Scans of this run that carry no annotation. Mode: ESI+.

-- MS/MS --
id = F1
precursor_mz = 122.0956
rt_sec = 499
1) 106.070 <999>
2) 106.951 <88>
3) 107.071 <972>
4) 114.909 <326>
5) 122.093 <598>

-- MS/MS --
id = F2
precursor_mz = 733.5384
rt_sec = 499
1) 132.978 <110>
2) 151.111 <98>
3) 158.964 <233>
4) 226.955 <133>
5) 257.927 <138>
6) 282.056 <100>
7) 284.818 <178>
8) 329.251 <100>
9) 332.208 <110>
10) 397.284 <108>
11) 409.198 <113>
12) 436.243 <128>
13) 509.348 <118>
14) 534.339 <133>
15) 555.806 <103>
16) 582.288 <100>
17) 582.715 <100>
18) 596.421 <103>
19) 730.036 <138>
20) 731.440 <105>
21) 731.514 <160>
22) 733.543 <999>

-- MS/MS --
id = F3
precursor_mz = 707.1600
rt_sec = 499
1) 125.138 <197>
2) 144.075 <154>
3) 158.964 <154>
4) 226.945 <206>
5) 227.013 <187>
6) 283.275 <177>
7) 294.072 <157>
8) 341.019 <160>
9) 356.062 <167>
10) 357.057 <203>
11) 371.160 <233>
12) 466.945 <157>
13) 479.279 <154>
14) 569.830 <154>
15) 642.900 <154>
16) 703.508 <226>
17) 704.517 <229>
18) 705.397 <167>
19) 705.443 <229>
20) 705.490 <341>
21) 705.518 <380>
22) 707.165 <999>

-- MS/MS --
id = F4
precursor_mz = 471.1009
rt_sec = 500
1) 116.053 <793>
2) 117.059 <218>
3) 117.864 <190>
4) 128.146 <162>
5) 129.987 <307>
6) 135.001 <328>
7) 140.147 <178>
8) 158.959 <150>
9) 170.098 <202>
10) 172.115 <999>
11) 173.120 <166>
12) 174.114 <150>
13) 279.935 <170>
14) 318.793 <117>
15) 370.344 <150>
16) 401.269 <162>
17) 416.238 <146>
18) 416.668 <158>
19) 437.113 <146>
20) 469.293 <121>
21) 469.342 <267>
22) 469.374 <396>

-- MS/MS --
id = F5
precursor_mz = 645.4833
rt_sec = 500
1) 121.015 <51>
2) 122.016 <56>
3) 213.009 <58>
4) 226.951 <62>
5) 270.895 <64>
6) 305.130 <62>
7) 309.204 <52>
8) 326.865 <55>
9) 371.165 <55>
10) 404.757 <56>
11) 412.146 <60>
12) 447.363 <53>
13) 453.200 <53>
14) 480.238 <62>
15) 559.386 <73>
16) 597.223 <55>
17) 601.482 <52>
18) 642.418 <142>
19) 642.467 <79>
20) 643.320 <64>
21) 643.429 <56>
22) 645.490 <999>

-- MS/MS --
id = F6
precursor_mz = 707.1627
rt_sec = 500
1) 107.972 <126>
2) 129.988 <173>
3) 135.003 <92>
4) 149.128 <98>
5) 165.827 <92>
6) 196.246 <115>
7) 216.920 <94>
8) 269.004 <100>
9) 287.160 <102>
10) 295.086 <98>
11) 345.134 <98>
12) 355.069 <130>
13) 413.651 <96>
14) 421.182 <98>
15) 580.378 <96>
16) 644.113 <96>
17) 661.453 <98>
18) 703.519 <158>
19) 704.519 <196>
20) 705.517 <284>
21) 705.577 <96>
22) 707.168 <999>

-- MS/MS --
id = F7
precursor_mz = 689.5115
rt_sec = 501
1) 129.986 <132>
2) 132.992 <85>
3) 164.849 <100>
4) 175.072 <90>
5) 185.892 <117>
6) 257.991 <111>
7) 274.896 <115>
8) 297.045 <88>
9) 321.150 <83>
10) 357.899 <83>
11) 360.318 <87>
12) 380.090 <98>
13) 429.366 <96>
14) 441.317 <88>
15) 598.124 <85>
16) 621.409 <88>
17) 632.432 <94>
18) 653.349 <96>
19) 685.996 <111>
20) 686.956 <117>
21) 687.479 <141>
22) 689.517 <999>

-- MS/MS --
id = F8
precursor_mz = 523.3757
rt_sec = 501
1) 149.056 <348>
2) 179.028 <394>
3) 184.886 <385>
4) 252.876 <596>
5) 268.111 <330>
6) 270.322 <367>
7) 298.347 <394>
8) 344.143 <376>
9) 357.148 <348>
10) 360.335 <385>
11) 389.295 <486>
12) 399.274 <330>
13) 413.274 <358>
14) 453.255 <403>
15) 455.227 <394>
16) 457.247 <394>
17) 521.261 <330>
18) 521.304 <330>
19) 521.371 <339>
20) 521.402 <394>
21) 521.449 <385>
22) 523.372 <999>

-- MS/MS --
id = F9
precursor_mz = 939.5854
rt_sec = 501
1) 217.116 <49>
2) 219.170 <92>
3) 226.949 <54>
4) 263.975 <43>
5) 301.184 <84>
6) 302.317 <44>
7) 316.803 <47>
8) 365.176 <41>
9) 379.105 <41>
10) 422.293 <42>
11) 447.438 <41>
12) 465.236 <41>
13) 469.279 <52>
14) 496.840 <44>
15) 522.959 <49>
16) 546.127 <44>
17) 661.408 <105>
18) 759.156 <48>
19) 831.584 <52>
20) 890.422 <47>
21) 911.342 <42>
22) 939.592 <999>

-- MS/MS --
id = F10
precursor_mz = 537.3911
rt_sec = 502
1) 125.020 <319>
2) 153.102 <347>
3) 169.046 <298>
4) 231.106 <276>
5) 239.083 <298>
6) 256.258 <369>
7) 260.208 <283>
8) 285.816 <290>
9) 341.181 <262>
10) 346.288 <354>
11) 371.168 <283>
12) 403.269 <262>
13) 425.662 <347>
14) 470.367 <312>
15) 471.325 <269>
16) 474.143 <276>
17) 513.968 <283>
18) 519.519 <312>
19) 534.178 <283>
20) 534.340 <361>
21) 535.318 <510>
22) 537.395 <999>

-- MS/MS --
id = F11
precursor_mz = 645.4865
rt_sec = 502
1) 109.104 <125>
2) 129.991 <117>
3) 184.892 <128>
4) 197.978 <128>
5) 217.829 <125>
6) 226.953 <139>
7) 230.106 <109>
8) 282.284 <109>
9) 301.210 <146>
10) 312.330 <115>
11) 363.193 <141>
12) 371.167 <112>
13) 390.321 <128>
14) 405.242 <133>
15) 474.130 <128>
16) 531.482 <115>
17) 603.363 <112>
18) 610.364 <115>
19) 642.411 <173>
20) 642.451 <112>
21) 642.939 <160>
22) 645.494 <999>

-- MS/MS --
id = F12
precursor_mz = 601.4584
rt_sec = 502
1) 107.966 <78>
2) 158.966 <75>
3) 175.955 <49>
4) 194.996 <44>
5) 226.950 <130>
6) 226.977 <49>
7) 278.329 <49>
8) 312.306 <50>
9) 329.244 <49>
10) 333.203 <47>
11) 350.169 <45>
12) 378.176 <44>
13) 412.215 <48>
14) 516.321 <46>
15) 572.336 <52>
16) 578.447 <45>
17) 598.384 <134>
18) 598.885 <88>
19) 599.407 <55>
20) 599.443 <70>
21) 599.902 <45>
22) 601.466 <999>

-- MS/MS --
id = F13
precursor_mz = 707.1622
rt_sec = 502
1) 121.068 <485>
2) 124.109 <485>
3) 158.965 <371>
4) 221.081 <371>
5) 226.947 <380>
6) 230.112 <504>
7) 236.995 <428>
8) 243.943 <466>
9) 255.166 <390>
10) 325.276 <380>
11) 336.923 <419>
12) 349.164 <380>
13) 368.298 <371>
14) 371.168 <485>
15) 434.205 <390>
16) 457.302 <447>
17) 592.394 <590>
18) 663.455 <390>
19) 703.509 <999>
20) 704.496 <742>
21) 705.523 <752>
22) 707.166 <647>

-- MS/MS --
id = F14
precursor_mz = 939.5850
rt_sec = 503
1) 122.926 <90>
2) 158.956 <101>
3) 162.048 <75>
4) 173.123 <88>
5) 226.953 <101>
6) 241.923 <75>
7) 265.085 <75>
8) 291.983 <86>
9) 307.084 <88>
10) 316.877 <77>
11) 325.107 <81>
12) 327.228 <79>
13) 374.161 <84>
14) 455.198 <79>
15) 461.825 <94>
16) 519.379 <99>
17) 527.356 <81>
18) 533.154 <86>
19) 584.389 <79>
20) 661.410 <191>
21) 662.388 <86>
22) 939.598 <999>

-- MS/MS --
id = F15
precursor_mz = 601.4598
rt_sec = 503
1) 120.102 <58>
2) 133.022 <60>
3) 159.140 <61>
4) 198.996 <57>
5) 200.967 <60>
6) 227.112 <76>
7) 236.083 <66>
8) 256.724 <81>
9) 265.972 <85>
10) 364.241 <66>
11) 389.162 <60>
12) 421.255 <55>
13) 448.897 <78>
14) 504.885 <69>
15) 537.266 <64>
16) 566.344 <91>
17) 569.811 <72>
18) 578.266 <60>
19) 598.399 <125>
20) 598.620 <57>
21) 598.896 <100>
22) 601.466 <999>

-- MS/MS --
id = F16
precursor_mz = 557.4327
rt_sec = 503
1) 96.928 <465>
2) 201.150 <376>
3) 218.923 <584>
4) 221.123 <376>
5) 256.823 <406>
6) 264.198 <495>
7) 270.273 <396>
8) 292.991 <386>
9) 307.157 <445>
10) 307.181 <495>
11) 335.303 <406>
12) 339.166 <504>
13) 374.654 <386>
14) 411.319 <425>
15) 447.548 <445>
16) 492.714 <406>
17) 501.304 <396>
18) 553.889 <455>
19) 554.387 <495>
20) 554.556 <445>
21) 554.884 <999>
22) 555.324 <425>

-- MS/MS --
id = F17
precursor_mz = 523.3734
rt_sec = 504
1) 175.130 <287>
2) 176.137 <531>
3) 184.888 <999>
4) 185.119 <574>
5) 199.126 <425>
6) 203.912 <446>
7) 226.965 <414>
8) 233.242 <563>
9) 236.095 <478>
10) 277.151 <414>
11) 297.093 <414>
12) 304.991 <478>
13) 313.006 <372>
14) 333.058 <351>
15) 351.176 <276>
16) 371.177 <478>
17) 385.171 <393>
18) 458.784 <393>
19) 499.417 <298>
20) 503.450 <340>
21) 521.263 <531>
22) 521.390 <361>

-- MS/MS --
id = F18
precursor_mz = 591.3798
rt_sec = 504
1) 121.075 <277>
2) 141.888 <288>
3) 149.059 <266>
4) 171.060 <266>
5) 177.055 <483>
6) 195.065 <999>
7) 211.088 <255>
8) 213.047 <348>
9) 214.077 <233>
10) 256.140 <244>
11) 281.302 <261>
12) 304.150 <310>
13) 309.078 <282>
14) 365.199 <310>
15) 441.129 <271>
16) 479.260 <320>
17) 481.269 <505>
18) 525.256 <244>
19) 533.379 <500>
20) 588.892 <282>
21) 589.378 <570>
22) 589.432 <337>

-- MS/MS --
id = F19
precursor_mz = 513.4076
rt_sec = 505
1) 111.141 <53>
2) 116.058 <74>
3) 122.093 <75>
4) 130.962 <55>
5) 156.993 <66>
6) 172.113 <75>
7) 188.107 <79>
8) 226.216 <55>
9) 226.956 <88>
10) 286.042 <52>
11) 289.798 <61>
12) 296.103 <83>
13) 299.827 <74>
14) 386.129 <71>
15) 397.705 <64>
16) 408.764 <63>
17) 415.329 <66>
18) 438.038 <60>
19) 510.862 <57>
20) 511.319 <66>
21) 511.405 <55>
22) 513.415 <999>

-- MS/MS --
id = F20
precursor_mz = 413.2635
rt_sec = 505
1) 123.076 <515>
2) 132.988 <593>
3) 142.879 <78>
4) 158.962 <733>
5) 184.105 <749>
6) 184.889 <437>
7) 189.004 <562>
8) 238.955 <686>
9) 244.105 <296>
10) 245.007 <999>
11) 245.890 <484>
12) 247.293 <702>
13) 270.132 <608>
14) 282.348 <671>
15) 286.184 <484>
16) 297.286 <999>
17) 301.125 <453>
18) 309.152 <484>
19) 325.848 <655>
20) 371.154 <468>
21) 380.409 <265>
22) 399.243 <562>

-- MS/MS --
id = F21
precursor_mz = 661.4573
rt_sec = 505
1) 136.051 <138>
2) 151.976 <125>
3) 152.153 <131>
4) 153.087 <148>
5) 175.950 <138>
6) 179.077 <135>
7) 198.085 <151>
8) 225.081 <302>
9) 252.873 <148>
10) 322.887 <194>
11) 324.835 <148>
12) 428.060 <155>
13) 482.178 <145>
14) 489.308 <145>
15) 549.346 <279>
16) 593.398 <230>
17) 602.442 <158>
18) 628.934 <155>
19) 638.061 <148>
20) 647.340 <168>
21) 659.475 <230>
22) 661.466 <999>

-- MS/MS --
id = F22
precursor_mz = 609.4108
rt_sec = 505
1) 123.078 <489>
2) 161.097 <630>
3) 191.037 <489>
4) 192.063 <500>
5) 197.078 <554>
6) 252.175 <543>
7) 265.277 <673>
8) 276.155 <999>
9) 277.165 <608>
10) 280.159 <586>
11) 283.260 <727>
12) 283.266 <565>
13) 283.279 <673>
14) 301.069 <565>
15) 310.313 <727>
16) 311.301 <500>
17) 323.165 <977>
18) 327.319 <510>
19) 502.380 <630>
20) 603.965 <510>
21) 607.406 <554>
22) 609.411 <510>

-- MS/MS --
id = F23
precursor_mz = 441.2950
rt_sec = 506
1) 129.982 <587>
2) 161.013 <809>
3) 168.000 <761>
4) 174.125 <476>
5) 184.890 <999>
6) 190.026 <587>
7) 199.011 <682>
8) 211.146 <476>
9) 231.085 <476>
10) 247.039 <793>
11) 304.164 <666>
12) 315.169 <634>
13) 326.829 <301>
14) 361.254 <539>
15) 371.160 <682>
16) 372.162 <587>
17) 373.296 <270>
18) 394.212 <523>
19) 427.159 <428>
20) 438.237 <333>
21) 439.250 <587>
22) 441.297 <777>

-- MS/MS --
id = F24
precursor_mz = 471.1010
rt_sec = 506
1) 113.003 <78>
2) 116.051 <283>
3) 120.932 <84>
4) 127.885 <105>
5) 128.144 <125>
6) 129.981 <74>
7) 172.116 <441>
8) 173.121 <176>
9) 174.106 <78>
10) 195.987 <98>
11) 208.080 <104>
12) 223.134 <102>
13) 236.074 <84>
14) 252.763 <98>
15) 265.958 <84>
16) 286.022 <84>
17) 295.114 <98>
18) 385.300 <82>
19) 467.467 <74>
20) 469.387 <999>
21) 469.453 <100>
22) 469.565 <94>

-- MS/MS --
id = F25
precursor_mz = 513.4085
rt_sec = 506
1) 122.102 <97>
2) 149.131 <78>
3) 153.129 <68>
4) 157.137 <76>
5) 158.967 <76>
6) 172.119 <74>
7) 173.123 <72>
8) 177.124 <93>
9) 203.100 <84>
10) 224.877 <167>
11) 234.030 <68>
12) 243.924 <72>
13) 307.107 <86>
14) 364.059 <74>
15) 371.172 <76>
16) 381.306 <80>
17) 387.237 <108>
18) 393.288 <78>
19) 474.117 <82>
20) 494.713 <101>
21) 505.265 <84>
22) 513.415 <999>

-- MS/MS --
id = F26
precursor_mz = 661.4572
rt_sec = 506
1) 129.992 <175>
2) 133.079 <178>
3) 151.074 <196>
4) 174.088 <232>
5) 179.076 <157>
6) 197.987 <157>
7) 218.044 <189>
8) 218.209 <203>
9) 225.076 <428>
10) 228.223 <157>
11) 242.072 <189>
12) 252.876 <228>
13) 285.830 <161>
14) 325.081 <157>
15) 339.082 <189>
16) 372.170 <153>
17) 428.208 <164>
18) 437.219 <235>
19) 549.336 <592>
20) 550.364 <257>
21) 658.513 <161>
22) 661.461 <999>

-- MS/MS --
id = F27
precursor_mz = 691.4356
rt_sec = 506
1) 95.126 <223>
2) 133.079 <169>
3) 158.964 <175>
4) 178.092 <253>
5) 185.992 <178>
6) 189.093 <156>
7) 189.976 <184>
8) 205.086 <659>
9) 216.927 <211>
10) 226.942 <169>
11) 243.935 <205>
12) 251.096 <238>
13) 311.296 <217>
14) 325.162 <241>
15) 493.333 <178>
16) 519.284 <220>
17) 520.299 <217>
18) 631.409 <217>
19) 653.317 <193>
20) 688.473 <301>
21) 689.513 <541>
22) 691.442 <999>

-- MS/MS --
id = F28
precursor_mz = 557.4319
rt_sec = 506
1) 129.984 <165>
2) 138.108 <193>
3) 139.074 <212>
4) 158.963 <203>
5) 184.890 <452>
6) 187.139 <207>
7) 197.973 <165>
8) 217.163 <179>
9) 283.024 <203>
10) 283.248 <245>
11) 316.184 <151>
12) 403.253 <155>
13) 413.748 <155>
14) 497.582 <160>
15) 511.174 <151>
16) 513.598 <221>
17) 554.349 <207>
18) 554.866 <212>
19) 555.380 <165>
20) 555.431 <151>
21) 555.892 <226>
22) 557.431 <999>

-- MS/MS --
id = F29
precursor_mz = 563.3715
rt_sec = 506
1) 120.974 <260>
2) 122.093 <272>
3) 136.081 <325>
4) 158.964 <509>
5) 189.966 <248>
6) 200.102 <278>
7) 211.221 <236>
8) 226.954 <331>
9) 252.879 <242>
10) 270.250 <242>
11) 281.294 <272>
12) 284.811 <284>
13) 290.767 <254>
14) 326.404 <307>
15) 352.132 <313>
16) 440.240 <242>
17) 521.299 <248>
18) 521.368 <307>
19) 540.199 <260>
20) 560.398 <260>
21) 560.990 <278>
22) 561.392 <999>

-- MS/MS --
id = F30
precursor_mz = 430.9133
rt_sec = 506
1) 131.089 <285>
2) 158.964 <542>
3) 184.886 <342>
4) 206.795 <80>
5) 213.030 <245>
6) 226.042 <188>
7) 226.953 <223>
8) 226.980 <211>
9) 242.118 <285>
10) 277.204 <223>
11) 311.295 <999>
12) 312.303 <405>
13) 313.288 <131>
14) 363.258 <108>
15) 367.245 <200>
16) 369.070 <177>
17) 377.182 <103>
18) 380.428 <223>
19) 388.365 <188>
20) 428.422 <183>
21) 429.178 <308>
22) 429.318 <685>

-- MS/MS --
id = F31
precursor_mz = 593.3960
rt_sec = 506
1) 128.954 <474>
2) 172.062 <474>
3) 186.894 <362>
4) 193.059 <413>
5) 195.066 <431>
6) 213.079 <379>
7) 214.083 <422>
8) 264.017 <474>
9) 282.282 <388>
10) 283.265 <396>
11) 311.300 <353>
12) 330.347 <353>
13) 339.111 <542>
14) 345.149 <439>
15) 373.234 <353>
16) 391.848 <362>
17) 418.253 <508>
18) 552.368 <422>
19) 582.880 <482>
20) 590.618 <655>
21) 591.394 <999>
22) 593.393 <594>

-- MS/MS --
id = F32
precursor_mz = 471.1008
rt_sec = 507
1) 97.889 <151>
2) 109.088 <145>
3) 116.054 <861>
4) 119.048 <151>
5) 124.084 <154>
6) 128.141 <141>
7) 132.992 <145>
8) 164.908 <132>
9) 172.053 <129>
10) 172.115 <999>
11) 184.895 <125>
12) 218.080 <132>
13) 284.025 <164>
14) 286.031 <125>
15) 288.032 <129>
16) 292.872 <125>
17) 312.862 <145>
18) 370.428 <154>
19) 428.776 <138>
20) 468.353 <129>
21) 469.189 <148>
22) 469.388 <951>

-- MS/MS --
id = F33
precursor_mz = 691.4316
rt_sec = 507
1) 177.099 <258>
2) 205.084 <310>
3) 215.068 <155>
4) 223.097 <267>
5) 233.080 <212>
6) 234.091 <172>
7) 251.091 <766>
8) 252.096 <215>
9) 269.100 <344>
10) 307.146 <192>
11) 311.294 <307>
12) 317.175 <166>
13) 325.160 <247>
14) 403.197 <161>
15) 519.284 <166>
16) 631.411 <233>
17) 632.427 <330>
18) 633.440 <221>
19) 688.483 <253>
20) 689.488 <385>
21) 689.525 <301>
22) 691.436 <999>

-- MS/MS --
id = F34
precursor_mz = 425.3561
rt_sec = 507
1) 134.989 <146>
2) 155.026 <187>
3) 165.072 <158>
4) 172.119 <171>
5) 173.807 <53>
6) 185.897 <187>
7) 207.033 <183>
8) 219.126 <154>
9) 233.092 <203>
10) 268.098 <134>
11) 314.166 <191>
12) 356.214 <154>
13) 357.236 <57>
14) 363.125 <154>
15) 384.113 <166>
16) 387.083 <183>
17) 393.141 <175>
18) 425.359 <999>

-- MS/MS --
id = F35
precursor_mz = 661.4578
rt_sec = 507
1) 151.079 <183>
2) 161.060 <259>
3) 163.073 <269>
4) 179.070 <315>
5) 180.073 <189>
6) 184.890 <249>
7) 189.058 <166>
8) 225.081 <375>
9) 225.181 <196>
10) 243.093 <179>
11) 317.189 <159>
12) 333.214 <193>
13) 359.199 <169>
14) 381.255 <166>
15) 413.137 <159>
16) 489.310 <236>
17) 549.331 <359>
18) 550.339 <156>
19) 601.436 <435>
20) 658.505 <159>
21) 659.454 <262>
22) 661.463 <999>

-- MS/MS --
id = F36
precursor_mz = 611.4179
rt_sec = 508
1) 137.139 <115>
2) 155.068 <120>
3) 184.883 <120>
4) 213.922 <115>
5) 227.205 <110>
6) 255.234 <131>
7) 269.867 <108>
8) 283.265 <438>
9) 283.301 <128>
10) 284.274 <128>
11) 284.986 <108>
12) 299.066 <133>
13) 322.932 <149>
14) 330.256 <169>
15) 371.157 <197>
16) 518.734 <115>
17) 608.261 <118>
18) 608.392 <169>
19) 608.528 <113>
20) 608.919 <120>
21) 609.897 <125>
22) 611.418 <999>

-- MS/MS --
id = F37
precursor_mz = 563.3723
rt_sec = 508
1) 129.986 <211>
2) 137.100 <258>
3) 141.149 <196>
4) 158.965 <252>
5) 173.079 <190>
6) 177.901 <196>
7) 184.891 <433>
8) 226.951 <288>
9) 252.870 <386>
10) 281.293 <330>
11) 282.277 <252>
12) 296.294 <273>
13) 310.329 <201>
14) 371.164 <283>
15) 403.137 <324>
16) 426.767 <304>
17) 433.330 <196>
18) 505.327 <206>
19) 537.334 <190>
20) 561.396 <371>
21) 561.527 <216>
22) 563.374 <999>

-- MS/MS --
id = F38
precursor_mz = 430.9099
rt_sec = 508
1) 95.091 <566>
2) 118.069 <536>
3) 154.826 <51>
4) 158.967 <999>
5) 184.893 <474>
6) 185.154 <371>
7) 200.098 <371>
8) 206.049 <433>
9) 217.040 <360>
10) 217.066 <319>
11) 226.947 <721>
12) 265.231 <165>
13) 277.121 <319>
14) 309.260 <360>
15) 311.297 <834>
16) 312.293 <494>
17) 313.288 <391>
18) 352.172 <371>
19) 413.197 <134>
20) 429.285 <443>
21) 429.317 <865>
22) 429.399 <340>

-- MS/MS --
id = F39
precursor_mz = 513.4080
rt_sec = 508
1) 118.903 <243>
2) 158.964 <232>
3) 159.987 <211>
4) 174.114 <243>
5) 175.043 <243>
6) 175.114 <211>
7) 177.063 <200>
8) 195.992 <189>
9) 213.012 <216>
10) 244.260 <216>
11) 259.894 <205>
12) 293.291 <200>
13) 308.809 <184>
14) 312.052 <297>
15) 341.177 <275>
16) 349.276 <227>
17) 429.382 <232>
18) 472.095 <221>
19) 508.266 <221>
20) 510.436 <216>
21) 510.841 <259>
22) 513.413 <999>

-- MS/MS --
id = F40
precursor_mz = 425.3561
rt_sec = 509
1) 96.922 <698>
2) 132.103 <476>
3) 134.992 <365>
4) 141.959 <492>
5) 154.036 <999>
6) 155.001 <904>
7) 158.961 <730>
8) 170.995 <904>
9) 171.063 <587>
10) 184.883 <555>
11) 214.254 <951>
12) 239.083 <365>
13) 244.057 <412>
14) 248.022 <285>
15) 288.136 <651>
16) 313.330 <587>
17) 322.182 <460>
18) 331.110 <555>
19) 357.127 <539>
20) 383.267 <254>

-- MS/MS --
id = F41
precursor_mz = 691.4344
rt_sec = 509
1) 145.063 <275>
2) 159.080 <261>
3) 161.098 <252>
4) 187.071 <214>
5) 205.089 <495>
6) 207.216 <177>
7) 215.070 <333>
8) 223.097 <278>
9) 233.081 <689>
10) 251.093 <932>
11) 252.096 <324>
12) 269.105 <385>
13) 270.109 <185>
14) 325.173 <188>
15) 459.276 <194>
16) 460.288 <226>
17) 519.287 <313>
18) 631.417 <333>
19) 632.412 <252>
20) 688.390 <226>
21) 689.507 <356>
22) 691.439 <999>

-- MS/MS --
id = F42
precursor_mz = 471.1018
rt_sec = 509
1) 110.106 <103>
2) 116.053 <852>
3) 118.047 <125>
4) 124.995 <122>
5) 132.992 <136>
6) 161.109 <103>
7) 172.115 <999>
8) 173.118 <191>
9) 174.109 <119>
10) 175.116 <108>
11) 182.889 <97>
12) 198.963 <100>
13) 212.240 <100>
14) 261.883 <105>
15) 286.037 <117>
16) 288.023 <108>
17) 302.885 <161>
18) 315.165 <111>
19) 392.254 <105>
20) 469.142 <103>
21) 469.387 <502>
22) 471.102 <194>

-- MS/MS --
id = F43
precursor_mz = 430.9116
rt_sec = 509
1) 115.078 <449>
2) 125.095 <432>
3) 129.986 <347>
4) 158.964 <737>
5) 226.965 <449>
6) 232.816 <288>
7) 252.990 <262>
8) 261.137 <322>
9) 296.082 <372>
10) 309.285 <372>
11) 310.185 <245>
12) 310.269 <229>
13) 311.185 <262>
14) 311.292 <999>
15) 311.733 <279>
16) 312.304 <271>
17) 313.298 <203>
18) 391.415 <220>
19) 428.335 <381>
20) 429.238 <271>
21) 429.318 <262>
22) 429.346 <432>

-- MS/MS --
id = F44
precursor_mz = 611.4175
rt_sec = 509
1) 137.984 <122>
2) 187.096 <111>
3) 225.136 <113>
4) 233.086 <144>
5) 239.097 <116>
6) 241.171 <111>
7) 255.233 <238>
8) 272.923 <127>
9) 282.283 <113>
10) 283.269 <280>
11) 284.269 <172>
12) 311.295 <116>
13) 313.196 <133>
14) 373.088 <130>
15) 385.370 <127>
16) 418.987 <122>
17) 577.400 <160>
18) 608.536 <169>
19) 609.331 <141>
20) 609.339 <163>
21) 609.411 <125>
22) 611.422 <999>

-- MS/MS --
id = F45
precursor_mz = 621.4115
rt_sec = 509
1) 129.985 <179>
2) 220.061 <134>
3) 283.258 <144>
4) 309.344 <155>
5) 310.293 <155>
6) 311.295 <341>
7) 330.889 <165>
8) 340.259 <169>
9) 409.137 <257>
10) 411.145 <204>
11) 418.319 <137>
12) 424.804 <179>
13) 458.413 <172>
14) 476.051 <148>
15) 499.523 <162>
16) 514.821 <183>
17) 531.307 <158>
18) 550.367 <137>
19) 571.975 <137>
20) 619.388 <274>
21) 619.443 <215>
22) 621.420 <999>

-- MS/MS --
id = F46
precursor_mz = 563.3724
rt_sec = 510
1) 158.963 <91>
2) 171.068 <112>
3) 181.103 <95>
4) 182.193 <137>
5) 217.107 <93>
6) 226.946 <179>
7) 239.087 <105>
8) 252.876 <98>
9) 257.918 <100>
10) 281.296 <186>
11) 311.280 <93>
12) 322.107 <100>
13) 329.244 <93>
14) 339.265 <93>
15) 357.155 <170>
16) 371.943 <112>
17) 391.214 <102>
18) 399.107 <91>
19) 480.374 <100>
20) 559.539 <102>
21) 561.392 <326>
22) 563.380 <999>

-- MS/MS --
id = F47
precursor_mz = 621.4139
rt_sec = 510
1) 128.956 <140>
2) 129.986 <146>
3) 142.085 <140>
4) 158.969 <183>
5) 185.043 <196>
6) 199.140 <186>
7) 211.053 <156>
8) 216.913 <140>
9) 226.946 <153>
10) 240.956 <323>
11) 250.118 <210>
12) 284.267 <163>
13) 287.123 <140>
14) 310.318 <173>
15) 340.360 <160>
16) 341.251 <190>
17) 409.166 <143>
18) 577.328 <146>
19) 592.471 <166>
20) 619.434 <539>
21) 619.489 <226>
22) 621.416 <999>

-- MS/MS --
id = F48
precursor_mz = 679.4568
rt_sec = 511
1) 129.984 <135>
2) 135.003 <116>
3) 144.101 <110>
4) 158.959 <105>
5) 184.892 <110>
6) 184.984 <113>
7) 185.889 <152>
8) 197.962 <121>
9) 202.862 <121>
10) 226.954 <160>
11) 234.145 <127>
12) 265.124 <121>
13) 283.258 <121>
14) 341.027 <132>
15) 421.276 <113>
16) 495.274 <127>
17) 525.785 <152>
18) 598.406 <110>
19) 642.407 <130>
20) 677.429 <163>
21) 677.485 <367>
22) 679.466 <999>

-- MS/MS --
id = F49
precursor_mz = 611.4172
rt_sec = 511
1) 107.962 <256>
2) 129.993 <322>
3) 147.072 <256>
4) 158.959 <322>
5) 222.142 <309>
6) 240.100 <256>
7) 243.933 <283>
8) 255.237 <605>
9) 256.235 <283>
10) 269.959 <269>
11) 271.114 <256>
12) 277.198 <309>
13) 282.284 <263>
14) 283.267 <999>
15) 311.297 <289>
16) 319.195 <335>
17) 355.081 <283>
18) 371.167 <434>
19) 521.258 <289>
20) 576.388 <276>
21) 609.354 <263>
22) 609.485 <296>

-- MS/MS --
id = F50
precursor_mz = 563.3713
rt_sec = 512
1) 130.005 <139>
2) 130.166 <195>
3) 136.011 <167>
4) 158.962 <285>
5) 219.071 <139>
6) 226.953 <178>
7) 243.952 <185>
8) 278.701 <209>
9) 281.306 <153>
10) 282.282 <178>
11) 283.305 <157>
12) 307.307 <150>
13) 329.067 <139>
14) 350.188 <150>
15) 413.052 <164>
16) 443.377 <143>
17) 515.924 <139>
18) 560.010 <160>
19) 560.382 <216>
20) 560.552 <150>
21) 561.393 <324>
22) 563.377 <999>

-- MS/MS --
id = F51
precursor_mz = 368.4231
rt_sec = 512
1) 105.072 <135>
2) 184.884 <118>
3) 199.966 <223>
4) 209.008 <92>
5) 282.274 <102>
6) 311.083 <79>
7) 311.182 <69>
8) 311.863 <85>
9) 324.329 <108>
10) 325.330 <89>
11) 330.093 <85>
12) 336.174 <164>
13) 352.345 <115>
14) 366.212 <135>
15) 368.423 <999>

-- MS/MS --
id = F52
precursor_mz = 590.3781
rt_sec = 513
1) 129.991 <322>
2) 130.030 <250>
3) 173.079 <222>
4) 243.850 <289>
5) 252.168 <289>
6) 254.086 <239>
7) 282.030 <261>
8) 282.303 <305>
9) 293.785 <244>
10) 301.864 <305>
11) 309.070 <999>
12) 310.079 <250>
13) 311.304 <261>
14) 320.872 <266>
15) 359.675 <261>
16) 457.366 <322>
17) 525.288 <244>
18) 554.391 <300>
19) 555.376 <289>
20) 587.407 <455>
21) 588.380 <350>
22) 588.422 <444>

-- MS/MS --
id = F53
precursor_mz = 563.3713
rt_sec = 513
1) 116.047 <254>
2) 158.961 <248>
3) 187.088 <273>
4) 198.127 <304>
5) 205.193 <267>
6) 217.099 <254>
7) 225.044 <242>
8) 226.954 <279>
9) 273.259 <267>
10) 282.289 <310>
11) 282.326 <316>
12) 283.280 <267>
13) 298.361 <292>
14) 403.317 <236>
15) 405.010 <248>
16) 463.246 <323>
17) 473.255 <242>
18) 501.376 <248>
19) 532.047 <285>
20) 549.696 <248>
21) 560.399 <323>
22) 561.389 <999>

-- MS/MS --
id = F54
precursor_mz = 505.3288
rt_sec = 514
1) 95.081 <275>
2) 109.079 <269>
3) 130.994 <293>
4) 184.891 <317>
5) 200.862 <257>
6) 211.036 <353>
7) 216.934 <180>
8) 231.994 <197>
9) 232.133 <329>
10) 252.889 <233>
11) 259.112 <359>
12) 281.095 <263>
13) 348.366 <245>
14) 371.165 <233>
15) 371.249 <221>
16) 379.261 <185>
17) 397.201 <263>
18) 502.381 <317>
19) 502.433 <221>
20) 503.241 <209>
21) 503.370 <221>
22) 505.334 <999>

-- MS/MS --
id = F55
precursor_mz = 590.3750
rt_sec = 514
1) 115.056 <178>
2) 185.892 <170>
3) 228.151 <191>
4) 265.156 <195>
5) 282.288 <203>
6) 307.311 <170>
7) 309.073 <999>
8) 309.325 <187>
9) 310.073 <282>
10) 317.243 <203>
11) 320.864 <187>
12) 334.276 <199>
13) 363.198 <182>
14) 386.180 <182>
15) 391.183 <195>
16) 422.179 <170>
17) 494.235 <170>
18) 533.917 <203>
19) 587.520 <311>
20) 587.554 <344>
21) 588.399 <257>
22) 588.544 <245>

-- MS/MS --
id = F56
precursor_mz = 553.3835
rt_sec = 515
1) 107.970 <123>
2) 117.926 <123>
3) 140.141 <142>
4) 142.936 <120>
5) 175.027 <134>
6) 179.119 <142>
7) 200.947 <120>
8) 207.108 <126>
9) 241.048 <131>
10) 242.992 <145>
11) 298.251 <156>
12) 298.338 <192>
13) 333.818 <131>
14) 423.124 <148>
15) 466.327 <129>
16) 511.408 <137>
17) 513.860 <153>
18) 550.632 <241>
19) 551.333 <211>
20) 551.637 <329>
21) 551.693 <150>
22) 553.387 <999>

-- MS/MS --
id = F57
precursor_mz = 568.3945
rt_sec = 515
1) 95.091 <250>
2) 141.069 <320>
3) 149.138 <346>
4) 158.961 <256>
5) 175.950 <269>
6) 201.087 <352>
7) 202.105 <269>
8) 212.095 <327>
9) 214.062 <307>
10) 226.950 <487>
11) 227.068 <692>
12) 229.078 <269>
13) 241.085 <589>
14) 249.121 <256>
15) 282.318 <999>
16) 283.315 <320>
17) 285.356 <365>
18) 291.888 <250>
19) 299.310 <263>
20) 300.332 <288>
21) 558.716 <378>
22) 565.601 <256>

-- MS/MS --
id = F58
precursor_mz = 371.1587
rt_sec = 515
1) 121.057 <321>
2) 159.879 <250>
3) 166.982 <330>
4) 250.978 <178>
5) 255.234 <152>
6) 264.127 <330>
7) 272.164 <375>
8) 285.228 <178>
9) 297.121 <392>
10) 308.281 <330>
11) 324.849 <214>
12) 325.327 <348>
13) 353.204 <366>
14) 368.427 <999>
15) 369.282 <268>
16) 369.296 <125>
17) 369.309 <277>
18) 369.435 <589>

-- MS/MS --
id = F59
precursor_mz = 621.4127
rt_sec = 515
1) 129.984 <90>
2) 156.988 <88>
3) 179.068 <94>
4) 211.094 <94>
5) 242.963 <98>
6) 265.857 <81>
7) 310.308 <85>
8) 311.136 <81>
9) 311.304 <81>
10) 313.197 <104>
11) 323.269 <92>
12) 340.356 <83>
13) 357.147 <88>
14) 357.229 <81>
15) 527.365 <140>
16) 553.387 <83>
17) 557.300 <111>
18) 583.350 <92>
19) 619.415 <323>
20) 619.459 <177>
21) 619.867 <90>
22) 621.420 <999>

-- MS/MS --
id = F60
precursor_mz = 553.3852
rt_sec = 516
1) 95.012 <175>
2) 107.964 <162>
3) 158.157 <180>
4) 205.233 <193>
5) 236.897 <241>
6) 298.345 <530>
7) 299.324 <193>
8) 299.364 <223>
9) 313.186 <202>
10) 365.230 <171>
11) 441.213 <210>
12) 444.509 <188>
13) 457.306 <188>
14) 469.974 <184>
15) 506.308 <184>
16) 507.370 <197>
17) 550.476 <188>
18) 550.627 <841>
19) 550.704 <263>
20) 551.354 <460>
21) 551.633 <425>
22) 553.391 <999>

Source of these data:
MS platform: maXis
Method: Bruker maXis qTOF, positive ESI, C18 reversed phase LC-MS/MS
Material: natural product library compound MLS001157935
Run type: standard
Title: NIH Natural Products Library
